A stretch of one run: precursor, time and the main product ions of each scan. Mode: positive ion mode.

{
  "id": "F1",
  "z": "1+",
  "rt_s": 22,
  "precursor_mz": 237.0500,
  "peaks": [[237.0524, 1000], [210.0129, 44], [205.0293, 150], [194.0288, 56], [181.9691, 37], [163.0159, 433], [155.0306, 39], [135.0044, 78], [104.9923, 230], [60.9574, 48]]
}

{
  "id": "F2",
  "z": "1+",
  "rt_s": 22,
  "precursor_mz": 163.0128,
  "peaks": [[149.0458, 1000], [148.0685, 461], [148.0593, 626], [124.0493, 793], [120.0775, 309], [119.0345, 532], [110.0711, 364], [96.0644, 364], [84.0830, 302], [83.0619, 302]]
}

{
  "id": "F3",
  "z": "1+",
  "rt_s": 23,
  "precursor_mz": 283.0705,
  "peaks": [[283.0699, 1000], [221.0758, 52], [220.9521, 23], [220.0742, 12], [219.0700, 119], [166.0591, 11]]
}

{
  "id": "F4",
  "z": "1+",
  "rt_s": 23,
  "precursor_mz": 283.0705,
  "peaks": [[283.0673, 1000], [239.0694, 85], [219.0731, 465], [212.1164, 115], [195.1157, 91], [193.0257, 106], [192.0425, 148], [152.1343, 131], [115.0256, 112], [61.0076, 92]]
}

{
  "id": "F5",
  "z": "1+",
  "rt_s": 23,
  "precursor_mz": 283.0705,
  "peaks": [[162.0349, 323], [159.0382, 447], [137.0257, 333], [124.0056, 53], [121.9655, 308], [120.0757, 1000], [110.0666, 382], [104.0578, 412], [68.0451, 317]]
}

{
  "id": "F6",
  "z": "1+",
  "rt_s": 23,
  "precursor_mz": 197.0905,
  "peaks": [[197.0882, 1000], [169.0897, 112], [141.0636, 684], [123.0500, 182], [113.0659, 80], [86.0584, 279], [85.0474, 121], [84.0415, 77], [80.9931, 80], [51.0191, 114]]
}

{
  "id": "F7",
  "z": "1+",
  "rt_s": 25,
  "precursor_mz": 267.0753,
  "peaks": [[267.0726, 514], [241.1098, 42], [210.0022, 53], [204.1055, 35], [204.0774, 95], [203.0759, 1000], [177.0529, 95], [176.0537, 260], [165.0658, 37], [85.9841, 43]]
}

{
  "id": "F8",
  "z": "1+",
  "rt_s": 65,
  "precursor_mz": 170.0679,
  "peaks": [[152.0246, 237], [126.0137, 155], [91.0251, 56], [87.0324, 66], [86.0299, 1000], [84.0109, 115], [83.9988, 124], [69.0284, 223], [68.0214, 211], [57.0438, 91]]
}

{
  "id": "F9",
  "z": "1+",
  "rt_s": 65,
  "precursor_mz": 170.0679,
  "peaks": [[153.0238, 50], [142.0342, 49], [131.0325, 50], [126.0077, 64], [98.0163, 130], [92.0182, 49], [86.0296, 1000], [69.0178, 67], [68.0211, 131], [54.9894, 56]]
}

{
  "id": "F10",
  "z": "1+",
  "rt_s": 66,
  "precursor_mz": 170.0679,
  "peaks": [[98.0142, 129], [86.0316, 389], [77.0074, 138], [70.0210, 88], [69.0237, 93], [68.0210, 1000], [59.0448, 89], [58.0385, 463], [56.9933, 224], [54.9888, 86]]
}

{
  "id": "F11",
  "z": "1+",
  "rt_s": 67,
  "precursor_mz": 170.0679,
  "peaks": [[153.0312, 518], [127.0004, 1000], [126.0959, 328], [125.0323, 913], [112.9360, 380], [86.0314, 349], [84.0181, 417], [72.0100, 646], [69.0280, 453], [68.0179, 396]]
}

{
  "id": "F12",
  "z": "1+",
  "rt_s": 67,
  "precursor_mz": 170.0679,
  "peaks": [[155.0383, 59], [141.0268, 80], [126.0098, 87], [97.9904, 111], [87.0313, 94], [86.0288, 1000], [85.0066, 82], [71.0056, 179], [69.0258, 66], [68.0215, 135]]
}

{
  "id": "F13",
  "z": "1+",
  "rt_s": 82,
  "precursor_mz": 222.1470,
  "peaks": [[179.0440, 248], [178.0357, 815], [165.0249, 403], [164.0189, 1000], [150.0451, 607], [118.0180, 470], [117.0189, 311], [91.0105, 551], [76.9979, 337], [67.0129, 267]]
}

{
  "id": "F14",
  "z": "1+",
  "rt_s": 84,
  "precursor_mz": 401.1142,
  "peaks": [[401.1148, 1000], [382.8148, 743], [363.1016, 408], [361.1511, 480], [299.0820, 520], [290.8200, 528], [241.0465, 623], [235.1087, 648], [159.9836, 493], [68.9878, 500]]
}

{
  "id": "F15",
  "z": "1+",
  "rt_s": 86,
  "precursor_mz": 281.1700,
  "peaks": [[226.0866, 126], [223.0741, 934], [208.9670, 129], [165.0358, 1000], [128.9986, 126], [123.0290, 303], [113.0097, 131], [110.9907, 123], [108.0301, 234], [60.9661, 189]]
}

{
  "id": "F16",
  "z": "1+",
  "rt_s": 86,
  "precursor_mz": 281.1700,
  "peaks": [[195.9199, 635], [184.0267, 546], [166.0278, 521], [139.9637, 528], [130.0140, 809], [124.0229, 623], [83.0032, 630], [81.0225, 585], [68.9901, 473], [56.9928, 1000]]
}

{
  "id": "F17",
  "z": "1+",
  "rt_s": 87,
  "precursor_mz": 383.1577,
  "peaks": [[369.1889, 249], [368.1599, 382], [365.1347, 901], [344.9232, 407], [341.0960, 242], [323.1591, 700], [253.0856, 233], [253.0438, 1000], [237.0152, 405], [181.0258, 226]]
}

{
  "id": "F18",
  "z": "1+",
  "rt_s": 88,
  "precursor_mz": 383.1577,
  "peaks": [[383.1602, 834], [366.0970, 725], [365.1325, 769], [365.1089, 1000], [325.1441, 551], [285.9951, 648], [235.0750, 613], [183.0361, 445], [146.9972, 943], [121.0145, 620]]
}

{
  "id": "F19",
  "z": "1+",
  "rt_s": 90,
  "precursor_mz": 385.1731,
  "peaks": [[311.0519, 342], [255.0615, 1000], [223.0410, 579], [195.0199, 560], [141.9892, 324], [138.9641, 326], [130.0102, 317], [120.9818, 338], [106.0251, 397], [98.0110, 342]]
}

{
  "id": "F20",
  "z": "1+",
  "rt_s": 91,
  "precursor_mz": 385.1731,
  "peaks": [[342.9195, 244], [339.0760, 238], [311.0652, 271], [299.0643, 248], [255.0608, 473], [240.0428, 254], [221.0214, 768], [200.0512, 373], [169.0817, 321], [64.9372, 1000]]
}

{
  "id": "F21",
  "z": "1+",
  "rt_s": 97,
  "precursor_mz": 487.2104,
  "peaks": [[384.1158, 410], [383.1175, 1000], [328.0901, 247], [327.0850, 380], [299.0536, 377], [298.0796, 199], [297.0744, 829], [269.0436, 239], [165.0343, 228], [132.0318, 210]]
}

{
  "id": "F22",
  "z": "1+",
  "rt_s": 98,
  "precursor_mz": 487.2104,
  "peaks": [[383.1140, 792], [298.0786, 462], [297.0796, 1000], [269.0391, 470], [213.0173, 871], [195.0124, 378], [183.0075, 585], [164.9429, 226], [108.9804, 406], [56.9909, 413]]
}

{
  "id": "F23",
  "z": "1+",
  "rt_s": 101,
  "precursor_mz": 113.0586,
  "peaks": [[81.9821, 446], [79.0070, 666], [70.0220, 535], [69.0258, 697], [64.9942, 312], [59.0102, 618], [56.9915, 578], [56.9799, 290], [56.0099, 1000], [55.0166, 738]]
}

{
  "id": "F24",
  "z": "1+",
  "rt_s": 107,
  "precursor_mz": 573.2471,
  "peaks": [[536.7936, 430], [440.2267, 518], [402.2058, 297], [389.2118, 287], [383.1252, 284], [355.0750, 1000], [325.1067, 214], [300.0449, 444], [273.2790, 297], [266.0815, 247]]
}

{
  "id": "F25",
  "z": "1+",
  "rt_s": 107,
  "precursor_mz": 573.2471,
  "peaks": [[383.1136, 720], [355.0867, 1000], [328.0882, 664], [269.0414, 767], [213.0248, 756], [195.0056, 729], [184.0089, 488], [183.0065, 504], [181.0246, 611], [124.0280, 581]]
}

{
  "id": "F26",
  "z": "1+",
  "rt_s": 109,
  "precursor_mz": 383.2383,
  "peaks": [[367.1684, 155], [292.1459, 215], [291.1403, 700], [265.1265, 1000], [251.1042, 153], [211.0819, 259], [194.0713, 173], [133.0354, 167], [131.0200, 212], [93.0204, 213]]
}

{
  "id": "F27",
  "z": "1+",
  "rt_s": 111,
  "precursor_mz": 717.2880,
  "peaks": [[702.3216, 493], [660.1322, 226], [628.2550, 1000], [613.2027, 398], [601.3065, 749], [557.1779, 82], [366.0397, 553], [335.1378, 531], [259.3171, 656]]
}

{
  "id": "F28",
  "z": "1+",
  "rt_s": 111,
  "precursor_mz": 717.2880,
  "peaks": [[715.0721, 292], [702.4718, 341], [675.4008, 333], [659.3059, 363], [636.3080, 602], [605.3384, 343], [577.4788, 349], [441.1070, 579], [437.1561, 250], [354.2411, 1000]]
}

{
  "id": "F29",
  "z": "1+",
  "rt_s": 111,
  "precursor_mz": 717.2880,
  "peaks": [[453.1128, 362], [441.1150, 1000], [385.1065, 470], [355.0865, 970], [299.0527, 438], [281.0620, 402], [281.0446, 417], [195.0159, 423], [154.0289, 462], [99.0323, 349]]
}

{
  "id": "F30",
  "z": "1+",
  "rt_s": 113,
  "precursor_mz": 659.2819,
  "peaks": [[555.1879, 801], [475.7674, 755], [469.1509, 761], [385.0926, 880], [368.0475, 936], [368.0168, 843], [334.0882, 684], [327.0855, 1000], [269.0409, 666], [140.0192, 616]]
}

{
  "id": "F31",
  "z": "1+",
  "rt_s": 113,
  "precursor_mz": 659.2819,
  "peaks": [[555.2032, 467], [469.1596, 398], [441.1314, 370], [413.1313, 500], [383.1108, 622], [355.0769, 629], [327.0876, 341], [309.0759, 518], [269.0439, 1000], [195.0048, 368]]
}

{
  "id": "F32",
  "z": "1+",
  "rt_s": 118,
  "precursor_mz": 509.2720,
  "peaks": [[410.1636, 338], [346.1589, 455], [311.0842, 1000], [263.0815, 477], [247.0903, 618], [219.0937, 540], [199.0905, 475], [136.0235, 772], [120.0285, 388], [72.0379, 571]]
}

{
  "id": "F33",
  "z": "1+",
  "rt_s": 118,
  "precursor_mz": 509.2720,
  "peaks": [[235.0896, 229], [219.0938, 494], [190.0692, 203], [140.9602, 285], [136.0250, 1000], [120.0293, 953], [120.0008, 198], [109.0154, 209], [99.0313, 204], [72.0371, 909]]
}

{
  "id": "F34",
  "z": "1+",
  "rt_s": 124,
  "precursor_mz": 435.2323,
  "peaks": [[377.1845, 274], [362.0231, 644], [335.1679, 257], [237.0900, 254], [140.0190, 504], [97.0176, 347], [71.0040, 402], [59.0190, 406], [57.0265, 1000], [55.0154, 340]]
}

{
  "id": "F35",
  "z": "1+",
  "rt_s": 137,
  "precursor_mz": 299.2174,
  "peaks": [[299.2177, 1000], [273.1232, 29], [266.1997, 82], [254.2563, 37], [225.1617, 32], [177.1067, 24], [171.1133, 66], [154.1647, 38], [83.0823, 64], [71.0851, 120]]
}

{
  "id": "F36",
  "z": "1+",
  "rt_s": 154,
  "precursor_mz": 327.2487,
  "peaks": [[309.2847, 268], [135.1320, 634], [122.0774, 1000]]
}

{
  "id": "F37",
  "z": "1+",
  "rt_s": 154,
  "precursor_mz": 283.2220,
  "peaks": [[229.2323, 218], [173.1650, 291], [145.1363, 336], [135.1346, 417], [109.1167, 219], [99.1337, 271], [95.1003, 496], [85.1159, 320], [71.1014, 1000], [57.0825, 867]]
}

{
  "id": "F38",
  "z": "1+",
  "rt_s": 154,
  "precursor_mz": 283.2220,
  "peaks": [[169.0852, 121], [157.1159, 116], [138.0036, 330], [123.1378, 76], [101.1015, 102], [95.1016, 435], [71.1013, 356], [69.0841, 311], [57.0849, 1000], [57.0474, 445]]
}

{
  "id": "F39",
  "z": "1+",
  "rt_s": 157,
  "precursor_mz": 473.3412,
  "peaks": [[473.3428, 1000], [378.2839, 11], [349.2841, 21], [329.2622, 16], [314.8406, 12], [243.1814, 16], [223.0920, 14], [197.0761, 17], [123.0855, 22], [123.0387, 31]]
}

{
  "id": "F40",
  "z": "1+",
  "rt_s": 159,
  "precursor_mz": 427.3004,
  "peaks": [[427.3042, 1000], [209.1172, 5], [137.0923, 6]]
}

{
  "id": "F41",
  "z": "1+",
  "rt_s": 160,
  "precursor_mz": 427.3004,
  "peaks": [[427.3013, 1000], [368.2635, 19], [317.1621, 30], [219.1741, 54], [175.1499, 16], [133.0837, 25], [96.0801, 52], [95.0825, 20], [85.1031, 24], [69.0310, 37]]
}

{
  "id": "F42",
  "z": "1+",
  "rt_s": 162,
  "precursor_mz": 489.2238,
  "peaks": [[454.3087, 128], [453.3209, 178], [422.1642, 107], [321.0686, 75], [265.1482, 125], [235.0865, 168], [157.0451, 90], [119.0466, 79], [105.0681, 1000], [55.0525, 97]]
}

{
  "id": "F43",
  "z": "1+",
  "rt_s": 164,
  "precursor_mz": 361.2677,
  "peaks": [[361.2707, 1000], [338.2021, 61], [261.2357, 85], [223.1292, 78], [137.1370, 81], [133.0867, 89], [123.1201, 65], [117.0884, 98], [89.0562, 84], [81.0688, 84]]
}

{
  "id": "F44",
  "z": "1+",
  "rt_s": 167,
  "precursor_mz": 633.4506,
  "peaks": [[633.4539, 1000], [574.3301, 11], [531.3544, 8], [493.7776, 9], [449.3236, 10], [408.1534, 11], [396.3232, 12], [348.2515, 7], [208.1061, 17], [135.1159, 19]]
}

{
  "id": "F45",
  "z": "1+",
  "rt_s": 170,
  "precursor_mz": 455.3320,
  "peaks": [[455.3337, 1000]]
}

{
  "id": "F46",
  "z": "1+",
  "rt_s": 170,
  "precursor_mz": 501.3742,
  "peaks": [[501.3776, 1000], [486.3222, 28], [485.2872, 63], [443.2976, 33], [381.1667, 18], [359.1961, 6], [324.3215, 46], [248.2458, 30], [178.1404, 36], [111.0422, 27]]
}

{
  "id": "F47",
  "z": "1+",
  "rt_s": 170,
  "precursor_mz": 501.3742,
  "peaks": [[501.3717, 1000], [330.2540, 52], [254.1185, 72]]
}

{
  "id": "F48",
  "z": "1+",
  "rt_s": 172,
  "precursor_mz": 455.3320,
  "peaks": [[455.3350, 1000]]
}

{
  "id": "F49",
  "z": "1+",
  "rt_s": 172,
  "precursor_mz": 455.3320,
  "peaks": [[325.3343, 1000], [324.3247, 405], [294.1912, 82], [183.0987, 185]]
}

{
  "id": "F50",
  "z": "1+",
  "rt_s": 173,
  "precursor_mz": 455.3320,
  "peaks": [[455.3326, 1000], [219.1766, 16]]
}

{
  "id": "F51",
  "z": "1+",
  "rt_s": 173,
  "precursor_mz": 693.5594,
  "peaks": [[693.5653, 1000], [243.2874, 10]]
}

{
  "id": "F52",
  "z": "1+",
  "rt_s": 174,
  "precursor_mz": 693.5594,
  "peaks": [[693.5644, 1000], [658.5386, 7], [627.4540, 5], [477.2440, 8], [424.1927, 10], [363.1916, 6], [323.1803, 6], [109.0953, 10], [83.0832, 11]]
}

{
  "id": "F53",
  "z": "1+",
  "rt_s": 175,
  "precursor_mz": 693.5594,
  "peaks": [[693.5653, 1000], [693.4591, 8], [693.4230, 10], [693.3080, 6], [692.8560, 7]]
}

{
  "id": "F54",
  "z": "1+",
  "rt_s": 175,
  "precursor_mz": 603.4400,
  "peaks": [[603.4388, 1000], [600.5439, 34], [557.4194, 62], [546.4122, 64], [513.1138, 42], [449.3753, 62], [373.2634, 91], [291.2039, 44], [140.0683, 94], [111.0426, 43]]
}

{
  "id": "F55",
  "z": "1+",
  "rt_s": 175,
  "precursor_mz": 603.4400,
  "peaks": [[603.4379, 1000], [545.3335, 50], [543.4743, 68], [419.3072, 73], [307.1419, 85], [297.2059, 48], [289.1331, 182], [249.1711, 53], [193.0795, 70], [153.0847, 172]]
}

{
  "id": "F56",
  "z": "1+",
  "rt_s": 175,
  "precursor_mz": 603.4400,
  "peaks": [[603.4413, 1000], [587.4161, 155], [560.4040, 145], [541.3688, 270], [533.3738, 156], [497.3333, 200], [389.3116, 114], [155.0663, 175], [137.0561, 141], [97.1028, 151]]
}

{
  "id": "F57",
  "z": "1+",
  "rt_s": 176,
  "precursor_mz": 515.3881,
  "peaks": [[515.3926, 1000], [474.3169, 34], [473.4051, 12], [430.9137, 47], [379.9133, 8], [161.0924, 8], [95.9720, 30], [87.0487, 9]]
}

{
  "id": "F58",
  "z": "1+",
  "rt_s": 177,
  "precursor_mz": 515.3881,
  "peaks": [[515.3901, 1000], [412.2639, 51], [411.2630, 63], [362.1852, 104], [291.2079, 47], [186.8283, 74], [163.1102, 56], [137.0833, 104], [117.0691, 57], [69.0724, 97]]
}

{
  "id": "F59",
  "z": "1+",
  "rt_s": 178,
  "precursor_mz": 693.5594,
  "peaks": [[693.9755, 13], [693.7191, 5], [693.5659, 1000], [692.9439, 6]]
}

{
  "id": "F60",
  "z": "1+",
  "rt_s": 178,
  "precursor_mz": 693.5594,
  "peaks": [[693.5640, 1000], [425.1978, 8], [269.1292, 21], [239.1156, 17], [167.0807, 32]]
}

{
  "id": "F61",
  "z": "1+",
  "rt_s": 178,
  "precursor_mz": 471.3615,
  "peaks": [[471.3656, 1000], [418.2414, 345], [164.1458, 207]]
}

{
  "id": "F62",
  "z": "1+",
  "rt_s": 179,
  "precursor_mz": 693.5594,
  "peaks": [[693.5624, 1000], [693.4506, 21]]
}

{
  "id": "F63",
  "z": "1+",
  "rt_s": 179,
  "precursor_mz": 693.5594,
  "peaks": [[693.5663, 1000], [691.0925, 6], [636.5636, 8], [574.4211, 12], [535.3568, 12]]
}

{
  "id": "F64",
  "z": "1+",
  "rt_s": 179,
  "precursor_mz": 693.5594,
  "peaks": [[693.5640, 1000], [690.7649, 9], [690.6559, 12], [600.1363, 7], [513.3525, 15], [506.3534, 11], [410.3162, 15], [395.2215, 27], [217.0813, 28], [166.0801, 19]]
}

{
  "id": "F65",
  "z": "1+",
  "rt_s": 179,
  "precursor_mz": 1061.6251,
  "peaks": [[1061.6274, 1000], [1059.5900, 9], [1057.2260, 8], [930.1566, 8], [915.5465, 10], [400.1737, 34], [393.1135, 7]]
}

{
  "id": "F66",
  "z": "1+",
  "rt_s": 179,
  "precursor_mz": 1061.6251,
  "peaks": [[1061.6301, 1000], [1057.5815, 9], [1043.6005, 5], [1027.6770, 12], [914.6070, 13], [787.8325, 19], [704.3185, 27], [288.1355, 28]]
}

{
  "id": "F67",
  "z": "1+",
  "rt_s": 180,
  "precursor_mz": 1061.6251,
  "peaks": [[1061.6251, 1000], [1008.7690, 57], [914.5448, 45], [897.5491, 37], [680.4178, 54], [668.4329, 62], [604.2842, 86], [603.2744, 54], [300.3434, 49], [251.0915, 68]]
}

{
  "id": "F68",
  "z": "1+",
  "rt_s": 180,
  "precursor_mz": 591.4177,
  "peaks": [[591.4216, 1000], [576.4218, 31], [575.4151, 48], [574.4125, 301], [573.4095, 778], [313.1762, 26], [291.1996, 52], [171.1091, 27]]
}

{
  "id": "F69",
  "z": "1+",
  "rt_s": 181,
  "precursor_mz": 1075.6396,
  "peaks": [[1075.6418, 1000], [1073.1168, 9], [1071.0092, 14], [1068.9639, 6], [1057.6660, 14], [943.8828, 19], [910.5974, 11], [832.5953, 6], [769.5185, 13], [355.1332, 13]]
}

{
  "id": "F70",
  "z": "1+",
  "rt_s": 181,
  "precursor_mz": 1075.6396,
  "peaks": [[1075.6479, 1000], [1069.4286, 16], [990.3344, 13], [931.6875, 13], [929.5975, 9], [867.5202, 10], [815.5081, 11], [567.3658, 14], [548.2228, 6]]
}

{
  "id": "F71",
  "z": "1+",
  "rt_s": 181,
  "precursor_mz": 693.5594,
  "peaks": [[693.5623, 1000], [657.4519, 26], [644.2463, 15], [636.3843, 22], [636.1623, 13], [590.5018, 50], [521.0994, 15], [319.2574, 22], [282.1653, 15], [137.1017, 13]]
}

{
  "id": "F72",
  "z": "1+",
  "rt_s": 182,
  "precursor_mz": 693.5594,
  "peaks": [[693.5609, 1000], [629.4772, 11], [576.2822, 23], [574.2413, 16], [380.3008, 18], [349.2007, 15], [311.2830, 26], [308.1638, 23], [263.1211, 13], [119.0866, 35]]
}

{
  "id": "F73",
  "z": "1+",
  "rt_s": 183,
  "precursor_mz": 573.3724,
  "peaks": [[573.3677, 1000], [557.5501, 66], [527.0047, 19], [501.3972, 20], [499.3475, 46], [463.3273, 14], [448.3198, 40], [331.1857, 79], [313.1746, 165]]
}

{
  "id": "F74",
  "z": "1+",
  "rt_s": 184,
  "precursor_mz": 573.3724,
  "peaks": [[573.3672, 1000], [516.4203, 29], [476.3986, 26], [377.9678, 26], [331.1876, 404], [313.1676, 105], [244.1211, 80], [215.1440, 151], [95.0806, 157], [59.0573, 122]]
}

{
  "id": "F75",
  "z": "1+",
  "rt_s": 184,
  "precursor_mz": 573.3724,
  "peaks": [[573.3715, 1000], [527.3468, 466], [515.4480, 447], [489.3156, 667], [469.3017, 783], [244.1350, 733], [243.0662, 372], [220.1277, 613], [171.0955, 726], [137.0564, 961]]
}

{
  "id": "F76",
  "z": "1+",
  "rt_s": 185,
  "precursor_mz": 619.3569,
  "peaks": [[619.3599, 1000], [601.5878, 35], [563.4026, 43], [542.5114, 53], [503.3928, 41], [451.2569, 103], [433.3643, 34], [392.1549, 28], [313.1821, 38], [290.2386, 92]]
}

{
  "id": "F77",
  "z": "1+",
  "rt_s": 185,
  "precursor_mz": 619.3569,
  "peaks": [[619.3625, 1000], [601.4346, 190], [588.4534, 191], [587.4219, 138], [562.3268, 135], [421.2402, 127], [391.2063, 317], [295.1796, 167], [223.2031, 186], [85.1031, 146]]
}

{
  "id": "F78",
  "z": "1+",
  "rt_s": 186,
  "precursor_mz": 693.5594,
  "peaks": [[693.5592, 1000], [676.4534, 32], [652.0629, 18], [639.3665, 25], [619.4326, 44], [479.0262, 41], [259.0315, 19], [251.1907, 55], [126.1314, 83], [86.0935, 68]]
}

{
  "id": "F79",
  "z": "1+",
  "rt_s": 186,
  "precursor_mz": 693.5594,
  "peaks": [[693.5636, 1000], [678.5236, 77], [675.5031, 119], [590.4011, 72], [571.3124, 90], [415.2819, 105], [321.1632, 84], [287.1781, 105], [137.1400, 86], [111.0794, 126]]
}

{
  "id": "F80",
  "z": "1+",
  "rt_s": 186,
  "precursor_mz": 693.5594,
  "peaks": [[693.5557, 1000], [604.3710, 174], [600.0688, 143], [381.1815, 203], [341.3033, 162], [232.1228, 111], [159.0770, 111], [140.0641, 110], [115.0686, 123], [58.0702, 127]]
}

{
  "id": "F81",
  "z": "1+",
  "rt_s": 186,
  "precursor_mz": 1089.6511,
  "peaks": [[1089.6600, 1000], [996.9504, 6], [696.7315, 8]]
}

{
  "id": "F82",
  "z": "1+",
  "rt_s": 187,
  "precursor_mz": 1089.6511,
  "peaks": [[1089.6589, 1000], [1072.6200, 12], [942.6025, 18], [551.4111, 18], [430.3756, 10], [157.1189, 14], [118.0920, 16], [99.0800, 19], [59.0480, 11], [57.0346, 11]]
}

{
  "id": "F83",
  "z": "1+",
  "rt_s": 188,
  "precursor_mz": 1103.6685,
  "peaks": [[1103.6780, 1000], [912.5567, 6], [825.4969, 5]]
}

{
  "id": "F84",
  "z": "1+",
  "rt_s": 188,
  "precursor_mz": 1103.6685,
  "peaks": [[1103.6782, 1000], [957.6090, 9], [956.5959, 27], [808.3709, 9], [797.5120, 10], [780.2357, 8], [618.2980, 14], [605.2893, 9], [415.2118, 9], [400.1596, 10]]
}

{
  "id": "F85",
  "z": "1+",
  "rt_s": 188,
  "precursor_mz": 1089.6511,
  "peaks": [[1089.6571, 1000], [1087.7567, 31], [1086.2804, 21], [1032.6832, 41], [1010.8323, 20], [942.5794, 49], [825.5104, 86], [614.3730, 33], [456.1805, 31], [57.0705, 63]]
}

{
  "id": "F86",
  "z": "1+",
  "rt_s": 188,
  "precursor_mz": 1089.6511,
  "peaks": [[1089.6569, 1000], [1016.5684, 50], [988.8018, 48], [918.1332, 61], [897.2349, 87], [839.4902, 33], [773.0060, 34], [765.4395, 33], [558.4915, 59], [356.2507, 123]]
}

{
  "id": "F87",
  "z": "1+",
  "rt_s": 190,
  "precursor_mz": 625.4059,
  "peaks": [[625.4095, 531], [519.3182, 33], [167.0801, 75], [121.0644, 52], [111.0416, 65], [109.0297, 56], [106.0711, 82], [105.0696, 1000], [97.0247, 53], [77.0384, 83]]
}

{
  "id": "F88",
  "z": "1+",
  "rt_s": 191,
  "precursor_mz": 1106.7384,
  "peaks": [[1106.7405, 1000], [1104.5048, 11], [1100.6359, 10], [1065.6547, 8], [1049.0592, 11], [959.6577, 13], [615.0206, 14], [90.9741, 16]]
}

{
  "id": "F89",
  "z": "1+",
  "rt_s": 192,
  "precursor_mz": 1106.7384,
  "peaks": [[1106.7437, 1000], [1101.8058, 13], [1062.6881, 14], [931.5961, 20], [915.6289, 17], [914.6747, 13], [765.4008, 12], [643.3938, 12], [569.3444, 16], [377.2089, 14]]
}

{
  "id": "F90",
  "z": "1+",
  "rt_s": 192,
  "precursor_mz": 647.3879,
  "peaks": [[647.3917, 1000], [587.5480, 35], [480.3390, 54], [447.3901, 49], [401.1977, 50], [392.2076, 268], [391.2101, 415], [289.1463, 36], [259.2727, 84], [227.1755, 39]]
}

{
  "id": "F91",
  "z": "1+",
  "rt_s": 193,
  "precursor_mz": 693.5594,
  "peaks": [[693.5629, 1000], [689.2666, 5], [437.2732, 8], [437.2367, 9], [436.2380, 24], [435.2310, 7]]
}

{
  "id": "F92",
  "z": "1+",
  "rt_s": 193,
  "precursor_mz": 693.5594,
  "peaks": [[693.5631, 1000], [654.4323, 13], [647.4104, 16], [564.6436, 14], [437.2430, 34], [436.2443, 31], [435.2296, 32], [161.1272, 11], [119.0864, 12], [55.0169, 19]]
}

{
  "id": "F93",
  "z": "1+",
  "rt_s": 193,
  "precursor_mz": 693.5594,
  "peaks": [[693.5615, 1000], [517.3878, 23], [439.1784, 42], [438.2439, 38], [437.2400, 233], [436.2360, 193], [435.2320, 71], [298.1082, 44], [111.0791, 24], [95.0881, 25]]
}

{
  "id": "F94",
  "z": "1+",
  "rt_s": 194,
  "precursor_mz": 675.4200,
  "peaks": [[675.4247, 1000], [556.3619, 11], [392.1590, 11], [391.1450, 19], [361.1373, 14], [351.1341, 13], [135.1119, 10], [135.0778, 15], [106.0749, 10], [105.0764, 10]]
}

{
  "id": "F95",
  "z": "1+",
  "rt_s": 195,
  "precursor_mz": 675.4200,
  "peaks": [[675.4235, 1000]]
}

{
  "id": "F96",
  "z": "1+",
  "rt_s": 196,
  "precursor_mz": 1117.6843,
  "peaks": [[1117.6875, 1000], [1114.1085, 122], [1113.5068, 122], [848.9574, 96], [547.2485, 52], [455.3312, 63]]
}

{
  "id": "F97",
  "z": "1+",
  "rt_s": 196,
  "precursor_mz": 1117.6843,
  "peaks": [[1117.6898, 1000], [1114.0493, 54], [970.6067, 45], [901.7075, 27], [883.5411, 116], [835.4948, 134], [535.4824, 146], [478.2337, 64], [354.8899, 188], [328.7355, 137]]
}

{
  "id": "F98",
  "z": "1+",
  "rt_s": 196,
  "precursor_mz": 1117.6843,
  "peaks": [[1117.6904, 1000], [1102.7229, 123], [955.6499, 74], [670.3423, 76], [557.6834, 66], [506.2712, 194], [175.9548, 63], [154.0797, 81], [121.0717, 94], [80.0200, 116]]
}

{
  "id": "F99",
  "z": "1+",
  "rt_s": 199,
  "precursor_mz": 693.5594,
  "peaks": [[693.5595, 1000], [679.4062, 43], [652.4071, 56], [504.2579, 52], [460.8152, 97], [390.3149, 54], [238.2161, 151], [234.1865, 72], [197.1512, 160], [86.0951, 322]]
}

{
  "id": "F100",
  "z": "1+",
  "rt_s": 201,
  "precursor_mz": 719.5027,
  "peaks": [[719.5085, 1000], [716.0197, 18], [571.5289, 36], [462.2563, 22], [453.2747, 26], [437.2251, 19], [436.2374, 53], [436.0291, 16], [435.2342, 325], [435.1938, 12]]
}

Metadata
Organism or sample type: Antarctic bacteria
MS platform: Agilent QTOF
Study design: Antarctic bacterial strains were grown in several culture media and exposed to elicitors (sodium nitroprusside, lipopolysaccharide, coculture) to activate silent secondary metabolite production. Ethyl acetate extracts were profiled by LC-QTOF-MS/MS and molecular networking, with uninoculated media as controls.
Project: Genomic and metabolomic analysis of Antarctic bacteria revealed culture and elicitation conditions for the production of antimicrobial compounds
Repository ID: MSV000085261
